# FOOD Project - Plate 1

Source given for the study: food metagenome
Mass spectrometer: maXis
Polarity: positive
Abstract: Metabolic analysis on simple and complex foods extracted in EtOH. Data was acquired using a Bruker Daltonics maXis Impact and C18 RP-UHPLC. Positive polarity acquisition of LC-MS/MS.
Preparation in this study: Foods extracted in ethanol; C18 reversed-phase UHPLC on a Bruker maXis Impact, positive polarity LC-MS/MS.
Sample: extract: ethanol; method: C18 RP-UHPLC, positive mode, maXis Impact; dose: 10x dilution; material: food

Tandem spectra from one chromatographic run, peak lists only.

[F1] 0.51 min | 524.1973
<peak mz="95.0494" i="2"/>
<peak mz="119.0481" i="4"/>
<peak mz="123.0436" i="10"/>
<peak mz="136.0757" i="72"/>
<peak mz="137.0778" i="7"/>
<peak mz="147.0433" i="8"/>
<peak mz="165.0546" i="100"/>
<peak mz="166.0569" i="12"/>
<peak mz="182.0817" i="94"/>
<peak mz="183.0846" i="8"/>
<peak mz="191.0398" i="1"/>
<peak mz="205.0012" i="1"/>
<peak mz="261.0291" i="1"/>

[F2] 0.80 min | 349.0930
<peak mz="136.0610" i="14"/>
<peak mz="137.0621" i="6"/>
<peak mz="331.0744" i="6"/>
<peak mz="349.0928" i="100"/>

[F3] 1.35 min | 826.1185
<peak mz="188.0709" i="29"/>
<peak mz="189.0738" i="4"/>
<peak mz="203.0532" i="2"/>
<peak mz="205.0976" i="18"/>
<peak mz="206.0996" i="3"/>
<peak mz="622.0289" i="100"/>
<peak mz="623.0317" i="14"/>
<peak mz="624.0336" i="2"/>
<peak mz="644.0081" i="1"/>

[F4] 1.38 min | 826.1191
<peak mz="146.0594" i="1"/>
<peak mz="188.0706" i="30"/>
<peak mz="189.0742" i="5"/>
<peak mz="203.0535" i="2"/>
<peak mz="205.0974" i="17"/>
<peak mz="206.1003" i="2"/>
<peak mz="540.0104" i="2"/>
<peak mz="622.0289" i="100"/>
<peak mz="623.0306" i="14"/>
<peak mz="624.0361" i="2"/>

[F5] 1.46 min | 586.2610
<peak mz="90.0548" i="6"/>
<peak mz="188.0705" i="12"/>
<peak mz="202.1047" i="5"/>
<peak mz="205.0976" i="4"/>
<peak mz="220.1193" i="100"/>
<peak mz="221.1232" i="11"/>
<peak mz="475.9942" i="4"/>
<peak mz="558.0169" i="21"/>

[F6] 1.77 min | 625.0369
<peak mz="331.9537" i="1"/>
<peak mz="393.9707" i="2"/>
<peak mz="413.9764" i="2"/>
<peak mz="415.9720" i="2"/>
<peak mz="455.9884" i="2"/>
<peak mz="475.9931" i="2"/>
<peak mz="477.9896" i="4"/>
<peak mz="540.0062" i="11"/>
<peak mz="541.0081" i="2"/>
<peak mz="558.0165" i="4"/>
<peak mz="622.0293" i="100"/>
<peak mz="623.0322" i="18"/>

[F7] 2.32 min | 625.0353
<peak mz="331.9542" i="1"/>
<peak mz="393.9702" i="2"/>
<peak mz="413.9775" i="1"/>
<peak mz="415.9720" i="1"/>
<peak mz="455.9872" i="2"/>
<peak mz="475.9932" i="2"/>
<peak mz="477.9893" i="4"/>
<peak mz="540.0064" i="10"/>
<peak mz="541.0093" i="1"/>
<peak mz="558.0170" i="4"/>
<peak mz="622.0291" i="100"/>
<peak mz="623.0320" i="18"/>

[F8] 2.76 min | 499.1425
<peak mz="136.0632" i="19"/>
<peak mz="219.0177" i="5"/>
<peak mz="331.0987" i="18"/>
<peak mz="353.0881" i="7"/>
<peak mz="499.1432" i="100"/>

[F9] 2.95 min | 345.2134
<peak mz="84.0810" i="24"/>
<peak mz="129.1029" i="13"/>
<peak mz="131.0487" i="11"/>
<peak mz="133.0591" i="13"/>
<peak mz="137.0594" i="100"/>
<peak mz="138.0626" i="9"/>
<peak mz="149.0597" i="6"/>
<peak mz="161.0635" i="7"/>
<peak mz="163.0768" i="6"/>
<peak mz="179.0713" i="15"/>
<peak mz="195.0805" i="8"/>
<peak mz="197.1681" i="7"/>
<peak mz="223.0746" i="9"/>
<peak mz="234.9893" i="8"/>
<peak mz="255.1026" i="14"/>
<peak mz="267.1059" i="5"/>
<peak mz="315.2379" i="8"/>

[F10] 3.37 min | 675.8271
<peak mz="70.0637" i="7"/>
<peak mz="74.0628" i="3"/>
<peak mz="86.0958" i="6"/>
<peak mz="102.0569" i="6"/>
<peak mz="129.1042" i="11"/>
<peak mz="215.1414" i="12"/>
<peak mz="226.1528" i="19"/>
<peak mz="227.1036" i="5"/>
<peak mz="231.0985" i="100"/>
<peak mz="232.1000" i="14"/>
<peak mz="243.1341" i="14"/>
<peak mz="259.0926" i="5"/>
<peak mz="298.1402" i="9"/>
<peak mz="372.1754" i="5"/>
<peak mz="439.1777" i="4"/>
<peak mz="457.1913" i="6"/>
<peak mz="496.2441" i="3"/>
<peak mz="523.2897" i="9"/>
<peak mz="524.2354" i="9"/>
<peak mz="524.2972" i="3"/>
<peak mz="554.7555" i="3"/>
<peak mz="652.3351" i="3"/>

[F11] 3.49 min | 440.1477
<peak mz="76.0222" i="4"/>
<peak mz="84.0827" i="1"/>
<peak mz="99.0430" i="1"/>
<peak mz="105.0698" i="5"/>
<peak mz="116.0165" i="2"/>
<peak mz="120.0812" i="3"/>
<peak mz="127.0379" i="2"/>
<peak mz="129.1059" i="2"/>
<peak mz="130.0486" i="3"/>
<peak mz="133.0409" i="2"/>
<peak mz="133.0645" i="47"/>
<peak mz="134.0688" i="3"/>
<peak mz="136.0623" i="2"/>
<peak mz="138.0546" i="2"/>
<peak mz="144.0074" i="2"/>
<peak mz="162.0224" i="12"/>
<peak mz="177.0546" i="3"/>
<peak mz="179.0492" i="10"/>
<peak mz="195.0708" i="2"/>
<peak mz="233.0583" i="7"/>
<peak mz="245.0581" i="2"/>
<peak mz="308.0918" i="4"/>
<peak mz="437.1545" i="2"/>
<peak mz="437.2357" i="100"/>
<peak mz="438.1654" i="2"/>
<peak mz="438.2379" i="32"/>

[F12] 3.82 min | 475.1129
<peak mz="98.9750" i="43"/>
<peak mz="116.9857" i="29"/>
<peak mz="134.9969" i="22"/>
<peak mz="142.9664" i="18"/>
<peak mz="143.0380" i="8"/>
<peak mz="160.9754" i="25"/>
<peak mz="161.0490" i="23"/>
<peak mz="169.9850" i="8"/>
<peak mz="171.0331" i="17"/>
<peak mz="178.9875" i="39"/>
<peak mz="179.0579" i="21"/>
<peak mz="189.0432" i="32"/>
<peak mz="195.0150" i="8"/>
<peak mz="196.9961" i="20"/>
<peak mz="207.0547" i="50"/>
<peak mz="220.9968" i="18"/>
<peak mz="225.0644" i="81"/>
<peak mz="231.0526" i="16"/>
<peak mz="249.0645" i="100"/>
<peak mz="257.0419" i="14"/>
<peak mz="267.0746" i="27"/>
<peak mz="275.0434" i="19"/>
<peak mz="275.1172" i="10"/>
<peak mz="293.0559" i="32"/>
<peak mz="293.1283" i="29"/>
<peak mz="303.1124" i="15"/>
<peak mz="321.1242" i="42"/>
<peak mz="339.1352" i="29"/>

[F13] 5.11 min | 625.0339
<peak mz="393.9706" i="2"/>
<peak mz="413.9769" i="1"/>
<peak mz="415.9718" i="1"/>
<peak mz="455.9875" i="2"/>
<peak mz="475.9932" i="2"/>
<peak mz="477.9886" i="4"/>
<peak mz="540.0062" i="10"/>
<peak mz="541.0094" i="2"/>
<peak mz="558.0161" i="3"/>
<peak mz="622.0290" i="100"/>
<peak mz="623.0319" i="18"/>

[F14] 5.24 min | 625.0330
<peak mz="393.9714" i="2"/>
<peak mz="413.9773" i="1"/>
<peak mz="415.9727" i="1"/>
<peak mz="455.9866" i="2"/>
<peak mz="475.9932" i="2"/>
<peak mz="477.9891" i="4"/>
<peak mz="540.0059" i="11"/>
<peak mz="541.0096" i="1"/>
<peak mz="558.0159" i="3"/>
<peak mz="622.0290" i="100"/>
<peak mz="623.0320" i="18"/>

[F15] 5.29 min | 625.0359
<peak mz="331.9546" i="1"/>
<peak mz="393.9709" i="2"/>
<peak mz="413.9769" i="1"/>
<peak mz="415.9727" i="1"/>
<peak mz="455.9872" i="2"/>
<peak mz="475.9938" i="2"/>
<peak mz="477.9898" i="4"/>
<peak mz="540.0062" i="10"/>
<peak mz="541.0102" i="1"/>
<peak mz="558.0161" i="4"/>
<peak mz="622.0295" i="100"/>
<peak mz="623.0320" i="18"/>

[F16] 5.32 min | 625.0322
<peak mz="331.9537" i="1"/>
<peak mz="393.9707" i="2"/>
<peak mz="413.9769" i="1"/>
<peak mz="415.9728" i="1"/>
<peak mz="455.9882" i="2"/>
<peak mz="475.9936" i="2"/>
<peak mz="477.9894" i="4"/>
<peak mz="540.0063" i="10"/>
<peak mz="541.0101" i="1"/>
<peak mz="558.0173" i="3"/>
<peak mz="622.0298" i="100"/>
<peak mz="623.0323" i="18"/>

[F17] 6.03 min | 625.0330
<peak mz="331.9548" i="1"/>
<peak mz="393.9717" i="2"/>
<peak mz="413.9761" i="1"/>
<peak mz="415.9741" i="2"/>
<peak mz="455.9870" i="2"/>
<peak mz="475.9935" i="2"/>
<peak mz="477.9893" i="4"/>
<peak mz="540.0062" i="10"/>
<peak mz="541.0092" i="1"/>
<peak mz="558.0168" i="4"/>
<peak mz="622.0290" i="100"/>
<peak mz="623.0323" i="18"/>

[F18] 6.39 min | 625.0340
<peak mz="331.9532" i="1"/>
<peak mz="393.9705" i="2"/>
<peak mz="413.9767" i="1"/>
<peak mz="415.9720" i="1"/>
<peak mz="455.9865" i="2"/>
<peak mz="475.9935" i="2"/>
<peak mz="477.9886" i="4"/>
<peak mz="540.0056" i="10"/>
<peak mz="541.0079" i="1"/>
<peak mz="558.0159" i="4"/>
<peak mz="622.0286" i="100"/>
<peak mz="623.0318" i="18"/>

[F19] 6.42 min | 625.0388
<peak mz="331.9536" i="1"/>
<peak mz="393.9704" i="2"/>
<peak mz="413.9773" i="1"/>
<peak mz="415.9727" i="1"/>
<peak mz="455.9869" i="2"/>
<peak mz="475.9941" i="2"/>
<peak mz="477.9893" i="4"/>
<peak mz="540.0061" i="10"/>
<peak mz="541.0091" i="1"/>
<peak mz="558.0175" i="4"/>
<peak mz="622.0291" i="100"/>
<peak mz="623.0321" i="17"/>

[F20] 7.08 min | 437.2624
<peak mz="83.0884" i="7"/>
<peak mz="95.0778" i="4"/>
<peak mz="98.9831" i="26"/>
<peak mz="121.1020" i="11"/>
<peak mz="123.1173" i="4"/>
<peak mz="127.0158" i="17"/>
<peak mz="135.1156" i="5"/>
<peak mz="154.9412" i="4"/>
<peak mz="155.0110" i="35"/>
<peak mz="183.0412" i="46"/>
<peak mz="184.0482" i="8"/>
<peak mz="201.0505" i="7"/>
<peak mz="210.1852" i="5"/>
<peak mz="219.2125" i="5"/>
<peak mz="311.2584" i="100"/>
<peak mz="312.2606" i="17"/>
<peak mz="335.0064" i="4"/>
<peak mz="337.2747" i="5"/>

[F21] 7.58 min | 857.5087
<peak mz="203.0524" i="2"/>
<peak mz="239.2365" i="2"/>
<peak mz="263.2414" i="2"/>
<peak mz="265.0113" i="2"/>
<peak mz="283.0196" i="100"/>
<peak mz="284.0215" i="5"/>
<peak mz="285.0206" i="2"/>
<peak mz="415.2154" i="2"/>
<peak mz="575.5026" i="19"/>
<peak mz="576.5047" i="12"/>
<peak mz="577.5207" i="4"/>
<peak mz="597.4801" i="7"/>
<peak mz="598.4884" i="3"/>
<peak mz="599.5012" i="6"/>
<peak mz="600.4991" i="2"/>
<peak mz="601.5187" i="11"/>
<peak mz="602.5248" i="4"/>
<peak mz="857.5146" i="33"/>

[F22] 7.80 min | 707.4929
<peak mz="365.1040" i="4"/>
<peak mz="707.4922" i="100"/>

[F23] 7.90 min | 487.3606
<peak mz="487.2846" i="18"/>
<peak mz="487.3593" i="100"/>

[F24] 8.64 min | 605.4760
<peak mz="155.1434" i="5"/>
<peak mz="355.2820" i="9"/>
<peak mz="365.0945" i="5"/>
<peak mz="383.3110" i="10"/>
<peak mz="405.2896" i="4"/>
<peak mz="411.3441" i="14"/>
<peak mz="412.3514" i="4"/>
<peak mz="433.3223" i="9"/>
<peak mz="439.3783" i="12"/>
<peak mz="440.3879" i="4"/>
<peak mz="461.3641" i="4"/>
<peak mz="602.5270" i="6"/>
<peak mz="603.4449" i="12"/>
<peak mz="603.5305" i="5"/>
<peak mz="605.4751" i="100"/>

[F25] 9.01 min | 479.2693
<peak mz="365.1023" i="4"/>
<peak mz="479.2684" i="100"/>

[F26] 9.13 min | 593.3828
<peak mz="95.0858" i="4"/>
<peak mz="109.1002" i="31"/>
<peak mz="155.0088" i="8"/>
<peak mz="155.1086" i="21"/>
<peak mz="173.1171" i="14"/>
<peak mz="183.0411" i="14"/>
<peak mz="229.1461" i="8"/>
<peak mz="239.2358" i="10"/>
<peak mz="310.3072" i="10"/>
<peak mz="313.2736" i="14"/>
<peak mz="327.3390" i="4"/>
<peak mz="467.3730" i="100"/>
<peak mz="468.3773" i="36"/>
<peak mz="469.3828" i="4"/>

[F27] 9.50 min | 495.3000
<peak mz="184.0744" i="5"/>
<peak mz="492.5542" i="9"/>
<peak mz="495.3004" i="100"/>

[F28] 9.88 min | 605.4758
<peak mz="299.2220" i="5"/>
<peak mz="327.2614" i="11"/>
<peak mz="349.2344" i="8"/>
<peak mz="383.3131" i="6"/>
<peak mz="495.4378" i="10"/>
<peak mz="517.4219" i="9"/>
<peak mz="605.4751" i="100"/>

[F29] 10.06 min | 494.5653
<peak mz="85.1008" i="5"/>
<peak mz="492.5499" i="17"/>
<peak mz="494.5667" i="100"/>

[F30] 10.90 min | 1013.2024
<peak mz="95.0842" i="7"/>
<peak mz="283.2637" i="59"/>
<peak mz="284.2670" i="15"/>
<peak mz="1013.2059" i="100"/>
